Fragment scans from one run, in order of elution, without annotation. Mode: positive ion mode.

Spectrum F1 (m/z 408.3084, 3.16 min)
[81.0204, 13]
[94.0261, 8]
[149.0229, 10]
[150.0886, 6]
[164.1034, 10]
[178.1158, 7]
[192.1360, 11]
[195.1217, 9]
[206.1489, 9]
[221.1735, 72]
[222.1813, 6]
[236.1607, 4]
[249.1673, 6]
[250.1784, 100]
[266.1736, 45]
[294.1661, 4]
[309.0322, 7]
[362.3039, 27]
[391.2816, 7]
[391.3357, 7]
[406.2892, 29]
[408.3062, 91]

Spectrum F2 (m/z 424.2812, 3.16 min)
[85.0266, 1]
[96.9920, 2]
[97.0013, 4]
[133.0864, 3]
[149.0230, 7]
[167.0325, 4]
[177.1138, 3]
[195.0368, 5]
[222.1285, 6]
[237.1472, 31]
[239.1482, 14]
[266.1489, 10]
[266.1690, 7]
[282.1478, 6]
[323.2303, 31]
[341.2385, 9]
[407.3312, 20]
[422.2636, 15]
[424.2807, 100]

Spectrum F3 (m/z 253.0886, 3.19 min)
[59.0629, 39]
[88.9361, 2]
[114.9536, 3]
[116.9678, 70]
[134.9785, 5]
[195.0359, 100]
[253.0879, 9]

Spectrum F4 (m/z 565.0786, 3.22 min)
[116.9699, 7]
[195.0355, 27]
[310.9966, 8]
[323.2297, 3]
[329.0041, 18]
[347.8092, 2]
[371.0546, 100]
[372.8763, 2]
[461.1827, 3]
[486.9778, 6]
[505.2722, 9]
[547.3344, 5]
[565.0825, 9]

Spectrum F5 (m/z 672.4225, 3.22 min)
[100.1162, 6]
[133.1004, 5]
[161.1314, 16]
[177.1130, 4]
[195.0359, 12]
[397.2057, 4]
[411.1776, 9]
[439.2548, 3]
[444.9970, 3]
[475.0205, 6]
[490.9568, 3]
[518.9870, 4]
[547.0241, 31]
[559.0638, 26]
[573.2490, 5]
[573.2982, 5]
[573.3228, 26]
[577.0734, 7]
[589.1110, 9]
[612.4692, 4]
[637.1609, 6]
[672.4264, 100]

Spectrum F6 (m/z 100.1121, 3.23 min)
[53.0067, 2]
[53.0428, 4]
[55.0573, 100]
[83.0874, 75]
[100.1140, 51]

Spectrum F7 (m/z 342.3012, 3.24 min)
[57.0736, 4]
[59.0593, 2]
[146.0541, 2]
[195.0350, 16]
[282.2736, 5]
[283.2668, 6]
[296.2915, 100]
[301.0778, 3]
[307.2677, 5]
[315.0842, 5]
[324.2276, 26]
[325.2101, 10]
[325.2305, 14]
[325.3120, 10]
[342.3054, 22]

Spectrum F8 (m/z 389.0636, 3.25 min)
[116.9677, 29]
[134.9783, 4]
[152.9875, 2]
[195.0356, 100]
[329.2429, 8]
[371.0541, 16]
[389.0648, 5]

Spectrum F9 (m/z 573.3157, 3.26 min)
[116.9670, 8]
[119.0843, 12]
[133.1005, 5]
[161.1320, 26]
[175.1136, 3]
[195.0360, 100]
[217.0180, 82]
[229.0478, 4]
[307.1174, 2]
[323.2292, 6]
[379.2568, 2]
[379.2851, 17]
[379.3145, 2]
[430.1295, 3]
[496.1827, 5]
[513.3394, 6]
[532.2282, 71]
[556.3102, 16]
[556.3311, 15]
[556.4109, 10]
[573.3102, 63]

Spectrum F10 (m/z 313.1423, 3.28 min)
[57.0725, 3]
[91.0555, 100]
[121.0274, 8]
[121.1035, 8]
[133.1094, 6]
[149.0231, 98]
[205.0827, 49]
[221.1216, 8]
[239.0811, 6]
[295.0826, 9]
[296.1988, 9]
[313.1448, 52]

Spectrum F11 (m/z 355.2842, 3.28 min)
[57.0725, 7]
[69.0827, 9]
[71.0881, 2]
[95.0892, 5]
[103.0741, 6]
[103.0792, 10]
[250.9612, 4]
[266.9994, 9]
[338.3428, 23]
[355.2810, 100]

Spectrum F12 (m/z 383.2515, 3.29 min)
[323.2260, 100]
[324.2278, 3]
[341.2352, 10]
[383.2545, 33]

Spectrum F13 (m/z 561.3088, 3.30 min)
[217.0175, 100]
[367.2818, 11]
[561.3086, 20]

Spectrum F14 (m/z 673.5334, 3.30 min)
[328.3138, 4]
[329.2430, 100]
[367.2794, 18]
[389.2610, 6]
[519.9945, 3]
[548.0320, 4]
[560.0542, 3]
[574.4063, 8]
[578.0840, 6]
[590.1063, 4]
[638.1652, 3]
[673.5323, 57]

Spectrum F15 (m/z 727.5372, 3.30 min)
[309.2097, 17]
[323.2278, 13]
[327.2191, 3]
[383.2469, 13]
[443.2667, 22]
[607.4963, 16]
[667.5153, 100]
[668.5214, 3]
[727.5338, 10]

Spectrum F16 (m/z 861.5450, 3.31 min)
[232.9832, 9]
[250.9927, 2]
[293.0033, 2]
[309.2080, 2]
[325.0318, 8]
[503.2355, 40]
[517.2510, 57]
[535.2645, 4]
[577.2745, 73]
[676.6248, 2]
[801.5208, 13]
[861.5426, 100]

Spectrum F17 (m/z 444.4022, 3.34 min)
[59.0627, 100]
[83.0858, 3]
[100.1123, 46]
[250.1768, 2]
[309.2068, 3]
[310.2125, 16]
[311.2909, 2]
[323.2247, 10]
[324.2283, 35]
[328.2195, 2]
[342.2380, 3]
[384.2490, 10]
[427.3038, 2]

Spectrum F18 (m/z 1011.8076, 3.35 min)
[309.2111, 6]
[383.2425, 3]
[667.5139, 100]
[668.5166, 2]
[727.2789, 3]
[727.5383, 10]
[951.7933, 8]
[1011.8054, 70]

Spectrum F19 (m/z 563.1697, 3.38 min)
[59.0643, 1]
[117.0110, 11]
[119.0906, 2]
[133.1136, 2]
[195.0326, 6]
[195.0531, 1]
[237.0802, 2]
[309.2064, 5]
[323.2264, 5]
[341.2419, 2]
[383.2366, 6]
[443.2796, 8]
[503.1989, 15]
[533.1600, 17]
[533.1871, 3]
[546.2682, 2]
[546.2848, 2]
[563.1717, 100]

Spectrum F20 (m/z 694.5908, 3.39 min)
[253.2562, 15]
[349.2452, 6]
[350.2429, 12]
[350.3008, 57]
[350.3235, 5]
[367.2874, 17]
[455.3345, 9]
[577.5287, 2]
[579.5278, 100]
[634.4899, 13]
[634.5291, 5]
[645.4239, 8]
[694.5845, 10]

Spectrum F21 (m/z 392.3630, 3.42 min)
[58.8886, 3]
[59.0620, 100]
[71.0829, 3]
[113.0622, 9]
[149.0227, 26]
[150.0283, 11]
[167.0358, 4]
[195.0391, 2]
[234.2078, 5]
[271.9279, 3]
[271.9409, 3]
[289.9474, 3]
[351.3278, 5]
[375.2113, 4]
[392.3633, 30]

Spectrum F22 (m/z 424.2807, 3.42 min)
[89.0605, 2]
[149.0185, 11]
[149.0293, 2]
[175.1072, 2]
[177.1103, 11]
[237.1497, 50]
[239.1466, 25]
[239.1585, 4]
[266.1501, 16]
[279.1702, 5]
[323.2237, 91]
[323.2562, 3]
[325.2839, 13]
[341.2344, 27]
[364.2180, 14]
[383.2337, 6]
[389.3431, 10]
[407.2858, 6]
[407.3232, 19]
[407.3370, 10]
[407.3488, 3]
[424.2856, 100]

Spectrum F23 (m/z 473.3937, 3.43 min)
[59.0634, 6]
[88.0770, 64]
[116.9668, 13]
[195.0341, 26]
[228.1911, 3]
[237.0833, 6]
[279.0933, 26]
[353.2297, 10]
[369.0190, 4]
[413.2489, 13]
[473.3928, 100]

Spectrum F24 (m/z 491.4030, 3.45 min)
[59.0627, 59]
[59.0880, 8]
[100.1129, 7]
[126.0235, 13]
[195.0401, 13]
[210.1847, 9]
[418.2533, 6]
[431.2469, 44]
[433.2876, 52]
[474.3566, 3]
[474.3719, 23]
[489.8097, 14]
[491.4035, 100]

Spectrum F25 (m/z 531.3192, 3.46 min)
[119.0853, 54]
[131.0017, 8]
[133.0715, 7]
[135.0861, 12]
[187.0249, 11]
[205.0408, 10]
[263.1255, 10]
[323.2265, 35]
[390.3101, 2]
[390.9684, 6]
[397.1985, 15]
[397.2233, 4]
[406.9897, 4]
[409.0123, 6]
[411.0428, 18]
[411.1988, 2]
[415.2668, 18]
[415.2828, 4]
[471.2877, 11]
[471.2975, 20]
[496.3203, 2]
[531.3167, 100]

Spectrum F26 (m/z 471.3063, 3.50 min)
[195.0367, 8]
[205.0235, 1]
[205.0336, 1]
[277.1292, 1]
[323.2256, 3]
[328.0778, 8]
[349.2539, 1]
[351.2454, 1]
[370.1229, 2]
[411.1868, 2]
[411.2512, 3]
[412.1734, 8]
[412.1840, 7]
[436.3543, 3]
[453.2138, 1]
[454.1923, 4]
[454.2154, 12]
[454.2374, 3]
[471.3064, 100]

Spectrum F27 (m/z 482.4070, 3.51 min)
[62.0640, 3]
[85.0306, 11]
[89.0607, 13]
[100.1129, 4]
[133.0848, 15]
[144.0983, 4]
[177.1136, 10]
[195.0406, 3]
[225.0597, 4]
[239.1525, 3]
[283.0708, 3]
[283.1781, 100]
[321.3062, 5]
[341.3012, 33]
[341.3228, 5]
[361.9174, 4]
[464.3122, 13]
[465.3794, 16]
[480.8887, 6]

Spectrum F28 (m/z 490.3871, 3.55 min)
[83.0856, 4]
[100.1127, 84]
[149.0162, 10]
[195.0329, 8]
[196.0394, 6]
[391.2809, 5]
[473.3100, 6]
[490.3856, 100]

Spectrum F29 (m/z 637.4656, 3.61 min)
[133.0882, 7]
[177.1133, 6]
[195.0352, 3]
[221.1396, 5]
[279.0944, 5]
[337.0269, 3]
[341.3493, 5]
[385.3712, 3]
[401.1831, 3]
[443.2491, 5]
[443.3677, 3]
[502.8113, 4]
[503.2798, 3]
[517.2523, 5]
[521.2825, 4]
[576.4125, 5]
[577.2751, 12]
[577.3143, 4]
[581.2511, 21]
[628.9408, 9]
[628.9627, 17]
[637.4645, 100]

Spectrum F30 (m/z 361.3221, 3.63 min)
[55.0547, 3]
[57.0708, 3]
[58.0780, 5]
[95.0878, 7]
[97.1056, 10]
[111.1187, 7]
[163.0699, 4]
[164.0817, 31]
[176.1469, 14]
[195.0294, 27]
[240.9881, 71]
[256.9401, 6]
[257.0048, 50]
[269.2749, 34]
[343.3147, 100]
[344.3180, 58]

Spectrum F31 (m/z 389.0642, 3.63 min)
[116.9680, 30]
[134.9780, 4]
[152.9892, 2]
[195.0359, 100]
[371.0542, 21]
[389.0614, 5]

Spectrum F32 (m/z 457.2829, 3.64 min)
[232.9828, 5]
[293.0098, 3]
[314.9902, 3]
[323.2257, 100]
[341.2379, 11]
[396.9892, 4]
[397.2631, 13]
[398.3385, 2]
[457.2813, 78]

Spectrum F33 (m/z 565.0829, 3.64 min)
[116.9707, 4]
[195.0372, 26]
[268.9490, 3]
[286.9590, 3]
[295.0060, 5]
[310.9937, 6]
[329.0101, 15]
[353.0482, 3]
[369.8635, 5]
[371.0543, 100]
[565.0876, 7]

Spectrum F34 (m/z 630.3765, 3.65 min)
[100.1128, 11]
[119.0834, 4]
[223.0581, 3]
[223.0692, 4]
[263.1286, 4]
[281.0511, 3]
[283.0452, 4]
[355.0667, 8]
[356.0614, 3]
[356.0748, 5]
[357.0685, 10]
[371.1094, 7]
[372.0972, 10]
[373.1002, 17]
[397.2007, 8]
[447.1227, 6]
[518.9960, 4]
[531.2739, 44]
[547.0724, 2]
[570.2211, 5]
[570.2358, 2]
[630.3817, 100]

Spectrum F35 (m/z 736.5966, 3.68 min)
[245.1609, 4]
[267.2684, 12]
[268.2718, 11]
[269.2761, 6]
[286.2784, 2]
[323.2252, 6]
[341.3047, 47]
[342.3083, 68]
[343.3120, 38]
[359.1830, 2]
[359.3141, 76]
[360.3177, 100]
[361.3219, 58]
[376.3419, 34]
[377.3444, 53]
[378.2895, 67]
[378.3489, 36]
[378.7920, 4]
[557.4435, 59]
[557.9412, 4]
[736.5958, 9]

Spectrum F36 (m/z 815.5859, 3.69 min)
[323.2251, 27]
[341.2354, 4]
[397.2612, 10]
[415.2723, 6]
[457.2828, 100]
[663.5223, 9]
[681.5320, 10]
[755.5673, 44]
[815.5872, 91]

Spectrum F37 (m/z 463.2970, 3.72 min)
[104.9916, 10]
[329.2554, 6]
[381.2942, 100]
[403.2710, 12]
[403.2881, 18]
[430.0798, 3]
[446.1136, 7]
[463.2978, 31]

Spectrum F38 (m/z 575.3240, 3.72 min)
[217.0168, 100]
[381.3042, 9]
[575.3242, 24]

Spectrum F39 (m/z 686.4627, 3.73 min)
[219.1771, 3]
[279.1194, 19]
[279.1368, 3]
[310.3087, 7]
[311.3145, 2]
[328.3507, 3]
[335.1770, 1]
[335.1920, 3]
[341.0121, 4]
[341.3079, 4]
[343.0191, 1]
[371.0942, 2]
[376.3436, 4]
[429.0823, 2]
[445.1857, 22]
[445.1999, 18]
[491.0453, 1]
[501.2429, 23]
[557.3076, 20]
[669.3320, 7]
[669.4926, 6]
[686.4615, 100]

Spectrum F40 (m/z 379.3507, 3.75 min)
[57.0748, 4]
[71.0875, 3]
[85.1012, 3]
[86.1065, 2]
[250.2607, 2]
[267.2743, 2]
[268.2733, 14]
[269.2776, 8]
[270.2794, 11]
[280.0941, 2]
[288.2951, 2]
[342.3101, 17]
[343.3125, 8]
[343.3246, 2]
[344.3159, 100]
[361.3211, 4]
[362.3244, 76]
[363.1161, 4]

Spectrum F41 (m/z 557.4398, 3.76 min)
[131.0029, 4]
[223.0492, 5]
[245.1584, 9]
[323.2258, 22]
[341.2365, 3]
[341.3058, 5]
[378.2896, 100]
[397.2668, 2]
[415.2745, 11]
[557.4435, 88]

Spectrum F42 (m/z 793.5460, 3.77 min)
[323.2268, 18]
[324.2286, 3]
[325.2283, 2]
[341.2318, 3]
[379.2530, 1]
[397.2632, 11]
[398.2624, 3]
[399.2682, 2]
[415.2742, 11]
[416.2750, 2]
[417.2787, 1]
[434.2462, 1]
[435.2370, 7]
[663.5222, 15]
[665.5325, 3]
[681.5328, 19]
[682.5229, 2]
[683.5312, 5]
[683.5583, 2]
[755.5710, 17]
[757.5812, 11]
[793.5459, 100]

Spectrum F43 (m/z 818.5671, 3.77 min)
[323.2253, 14]
[341.2362, 2]
[397.2620, 6]
[415.2778, 2]
[458.2885, 1]
[460.2586, 65]
[478.2695, 2]
[576.9183, 1]
[633.5887, 3]
[663.5276, 2]
[755.5765, 4]
[756.5771, 4]
[818.5670, 100]

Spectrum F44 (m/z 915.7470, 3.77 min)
[378.2903, 46]
[557.4432, 100]
[557.9444, 2]
[736.5959, 24]
[915.7426, 3]

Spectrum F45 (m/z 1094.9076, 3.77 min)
[359.3190, 4]
[360.3162, 3]
[376.3387, 4]
[377.3438, 4]
[378.2887, 29]
[557.4428, 100]
[557.9406, 6]
[557.9540, 3]
[736.5994, 33]
[915.7499, 7]

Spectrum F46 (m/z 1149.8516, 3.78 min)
[415.2700, 2]
[433.2387, 2]
[663.5248, 4]
[681.5306, 5]
[755.5660, 17]
[791.5446, 100]
[1149.8542, 11]

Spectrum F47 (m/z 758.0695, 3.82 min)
[184.0740, 6]
[281.0528, 7]
[295.1945, 5]
[321.2112, 24]
[323.2272, 12]
[378.2924, 20]
[378.7914, 17]
[381.2955, 13]
[397.2681, 8]
[398.2716, 8]
[399.2714, 13]
[399.2988, 5]
[478.3314, 43]
[503.1030, 6]
[504.3435, 11]
[557.9604, 6]
[568.9279, 8]
[578.4565, 22]
[578.9323, 100]
[664.5250, 6]
[679.5181, 24]
[758.0771, 38]

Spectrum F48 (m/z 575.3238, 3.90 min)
[217.0174, 100]
[381.2952, 11]
[575.3235, 29]

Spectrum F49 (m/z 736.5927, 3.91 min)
[100.1135, 7]
[267.2666, 11]
[268.2711, 13]
[269.2736, 5]
[286.2795, 4]
[323.2238, 7]
[341.3067, 45]
[342.3075, 64]
[343.3095, 39]
[358.3626, 3]
[359.3139, 64]
[360.3194, 100]
[361.3219, 58]
[362.1361, 3]
[376.3433, 42]
[377.3453, 59]
[378.2883, 45]
[378.3467, 33]
[401.1914, 13]
[401.3458, 4]
[551.4628, 6]
[557.4392, 42]

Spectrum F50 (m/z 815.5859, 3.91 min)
[184.0728, 4]
[323.2262, 26]
[341.2367, 4]
[397.2626, 9]
[415.2716, 5]
[457.2828, 100]
[475.3031, 2]
[663.5181, 10]
[681.5280, 12]
[755.5687, 37]
[815.5876, 96]

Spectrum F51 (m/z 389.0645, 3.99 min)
[116.9686, 31]
[134.9788, 4]
[152.9889, 2]
[195.0362, 100]
[371.0542, 18]
[389.0643, 8]

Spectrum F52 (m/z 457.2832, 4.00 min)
[216.9452, 2]
[232.9824, 8]
[314.9853, 7]
[322.2051, 3]
[323.2247, 100]
[325.2205, 2]
[337.2047, 2]
[341.2358, 15]
[396.9811, 3]
[396.9994, 5]
[397.2626, 18]
[397.2926, 5]
[422.2645, 2]
[440.3452, 5]
[457.2834, 93]

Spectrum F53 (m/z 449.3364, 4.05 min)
[59.0632, 89]
[116.9680, 3]
[195.0349, 8]
[255.0034, 5]
[368.3371, 3]
[386.3540, 2]
[414.3311, 8]
[431.0168, 3]
[449.3375, 100]

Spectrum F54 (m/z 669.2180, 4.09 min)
[59.0626, 26]
[279.0991, 3]
[669.2197, 100]

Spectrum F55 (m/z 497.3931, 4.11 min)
[59.0623, 35]
[89.0611, 1]
[104.1098, 2]
[140.1454, 2]
[177.1150, 2]
[178.1136, 3]
[184.0720, 2]
[195.0385, 4]
[256.9715, 9]
[261.1094, 2]
[283.1717, 10]
[284.1808, 11]
[370.9623, 3]
[377.0641, 2]
[381.2987, 11]
[409.4283, 14]
[437.2438, 2]
[437.3250, 2]
[449.2432, 2]
[480.3990, 11]
[480.5013, 5]
[497.3951, 100]

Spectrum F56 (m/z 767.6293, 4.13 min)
[59.0521, 2]
[117.0905, 5]
[175.1332, 10]
[233.1729, 6]
[251.1873, 2]
[291.2194, 3]
[392.2896, 2]
[483.3526, 100]
[573.3937, 3]
[750.6049, 40]
[767.6284, 81]

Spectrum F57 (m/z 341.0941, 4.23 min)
[55.0562, 1]
[57.0740, 3]
[59.0619, 2]
[65.0414, 2]
[71.0834, 1]
[77.0398, 1]
[85.0995, 1]
[152.0616, 6]
[158.9982, 1]
[165.0661, 3]
[166.0763, 2]
[171.0547, 3]
[195.0409, 2]
[228.0928, 1]
[229.0378, 2]
[236.9102, 2]
[259.0688, 5]
[280.9626, 6]
[324.3188, 13]
[324.9900, 1]
[341.0976, 100]

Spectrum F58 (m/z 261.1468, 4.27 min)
[59.0607, 3]
[98.9387, 5]
[98.9765, 100]
[99.9794, 40]
[111.0464, 6]
[140.0014, 34]
[140.0141, 6]
[140.9959, 18]
[141.0091, 5]
[141.0400, 8]
[158.9962, 42]
[159.0335, 26]
[159.9962, 28]
[160.0379, 18]
[178.0070, 5]
[200.0643, 13]
[201.0399, 14]
[201.0463, 5]
[201.0622, 24]
[261.1497, 9]

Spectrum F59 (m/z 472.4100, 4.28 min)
[59.0643, 25]
[100.1128, 21]
[101.1152, 6]
[338.2439, 27]
[352.2635, 5]
[472.4052, 100]

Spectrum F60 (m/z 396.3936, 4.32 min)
[55.0559, 4]
[57.0724, 3]
[59.0631, 41]
[71.0873, 5]
[100.1139, 3]
[101.0601, 11]
[113.1349, 9]
[119.0703, 3]
[149.0229, 100]
[174.9251, 4]
[232.9593, 4]
[249.0786, 8]
[261.1530, 15]
[277.0378, 2]
[297.2480, 2]
[309.0432, 15]
[325.2066, 2]
[336.3236, 8]
[379.2132, 42]
[379.2624, 10]
[379.3479, 4]
[396.3970, 30]

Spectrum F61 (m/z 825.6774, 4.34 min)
[117.0891, 2]
[175.1311, 8]
[233.1800, 8]
[291.2152, 4]
[349.2526, 3]
[407.3000, 2]
[541.3945, 100]
[808.6479, 33]
[825.6700, 48]

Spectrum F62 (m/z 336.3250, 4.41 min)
[55.0564, 8]
[69.0730, 4]
[95.0861, 5]
[109.1027, 8]
[116.9680, 49]
[134.9766, 12]
[147.1084, 8]
[151.1038, 6]
[195.0363, 88]
[216.9494, 5]
[237.0830, 100]
[254.2496, 6]
[275.9840, 10]
[301.1900, 5]
[301.2940, 7]
[317.9293, 4]
[318.3194, 4]
[319.1697, 6]
[319.2127, 9]
[319.2766, 17]
[319.2986, 41]
[336.3277, 87]

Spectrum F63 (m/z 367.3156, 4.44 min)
[59.0633, 25]
[116.9638, 3]
[195.0350, 15]
[263.0144, 6]
[279.0936, 2]
[280.0962, 12]
[309.0429, 39]
[350.2744, 2]
[367.3138, 100]

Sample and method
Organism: Mus musculus
Run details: strain: BL6 (C57BL/6J); genotype: wild type; method: QTOF positive mode; material: sciatic nerve; time: 36 weeks of age; treatment: high-fat diet (54% kcal lard)
Data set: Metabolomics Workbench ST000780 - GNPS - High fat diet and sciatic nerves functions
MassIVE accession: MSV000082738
